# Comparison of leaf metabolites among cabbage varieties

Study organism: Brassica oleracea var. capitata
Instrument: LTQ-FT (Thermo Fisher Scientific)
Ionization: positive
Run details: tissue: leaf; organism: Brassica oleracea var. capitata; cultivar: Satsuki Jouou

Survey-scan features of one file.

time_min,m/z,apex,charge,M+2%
55.77,810.495,5.1e3,-,-
55.82,267.949,1.5e4,-,-
55.82,1280.556,8.1e3,-,-
55.82,551.329,7.9e3,-,-
55.82,267.945,7.1e3,-,-
55.84,1220.566,5.6e3,-,-
55.87,1114.554,4.1e4,-,-
55.87,541.282,3.4e4,-,-
55.87,269.948,2.2e4,-,-
55.87,609.230,1.8e4,-,-
55.87,1114.984,7.1e3,-,-
55.87,812.379,5.6e3,-,-
55.89,811.902,3.0e4,-,-
55.89,818.397,2.7e4,-,-
55.89,1102.619,2.0e4,-,-
55.89,570.325,1.7e4,-,-
55.89,657.266,1.7e4,-,-
55.89,1495.739,1.1e4,-,-
55.89,812.403,9.2e3,-,-
55.89,818.436,7.0e3,-,-
55.89,1217.469,6.3e3,-,-
55.92,1335.871,8.2e3,-,-
55.92,641.237,4.6e3,-,-
55.94,223.571,7.4e3,-,-
56.09,1080.220,1.5e4,-,-
56.09,818.899,1.4e4,-,-
56.09,308.977,1.3e4,-,-
56.09,310.994,1.0e4,-,-
56.09,1115.527,9.1e3,-,-
56.09,834.391,7.3e3,-,-
56.09,310.008,7.2e3,-,-
56.09,625.256,6.9e3,-,-
56.09,811.843,5.6e3,-,-
56.12,312.000,1.6e4,1,-
56.12,306.980,1.0e4,-,-
56.12,1103.640,6.0e3,-,-
56.12,609.210,5.2e3,-,-
56.14,1115.557,4.1e4,-,-
56.14,834.410,3.3e4,-,-
56.14,609.314,1.9e4,-,-
56.14,313.992,1.9e4,-,-
56.14,579.271,1.8e4,-,-
56.14,309.986,1.8e4,-,-
56.14,811.341,1.6e4,-,-
56.14,811.459,1.6e4,-,-
56.14,608.275,1.5e4,-,-
56.14,545.945,1.3e4,-,-
56.14,810.977,1.3e4,-,-
56.14,812.920,1.1e4,-,-
56.14,611.301,1.1e4,-,-
56.14,1101.556,1.0e4,-,-
56.14,609.220,9.8e3,-,-
56.14,642.276,9.4e3,-,-
56.14,1218.479,8.2e3,-,-
56.14,555.309,7.0e3,-,-
56.14,1114.521,6.9e3,-,-
56.14,1361.715,6.3e3,-,-
56.14,1118.653,5.7e3,-,-
56.14,818.436,5.7e3,-,-
56.17,380.032,3.3e4,-,-
56.17,269.948,1.8e4,-,-
56.17,1081.223,1.6e4,-,-
56.17,819.400,7.3e3,-,-
56.17,834.367,5.7e3,-,-
56.19,819.919,7.7e3,-,-
56.19,810.304,7.3e3,-,-
56.19,1124.536,6.1e3,-,-
56.22,267.952,3.0e4,-,-
56.22,818.870,6.0e3,-,-
56.27,1102.560,5.9e3,-,-
56.27,610.321,5.3e3,-,-
56.32,812.403,9.5e3,-,-
56.32,535.272,8.2e3,-,-
56.34,235.183,3.7e4,-,-
56.34,540.597,7.8e3,-,-
56.34,380.037,6.4e3,-,-
56.34,1218.520,6.2e3,-,-
56.37,611.277,6.1e3,-,-
56.39,534.937,1.7e4,-,-
56.39,269.948,1.5e4,-,-
56.39,541.282,1.5e4,-,-
56.42,308.997,1.1e4,-,-
56.47,265.954,2.9e4,-,-
56.47,1335.873,8.0e3,-,-
56.47,309.008,6.7e3,-,-
56.49,1124.721,1.1e4,-,-
56.63,307.989,1.1e4,-,-
56.63,309.986,9.7e3,-,-
56.63,1361.216,4.5e3,-,-
56.65,1123.720,1.8e4,-,-
56.65,1218.523,5.3e3,-,-
56.71,1080.224,5.3e3,-,-
56.73,309.986,7.9e3,-,-
56.76,307.989,1.1e4,-,-
56.78,236.184,3.6e4,-,-
56.81,235.178,3.4e4,-,-
56.84,811.902,1.2e4,-,-
56.89,540.612,4.8e4,-,-
56.89,829.391,1.0e4,-,-
56.89,267.946,8.7e3,-,-
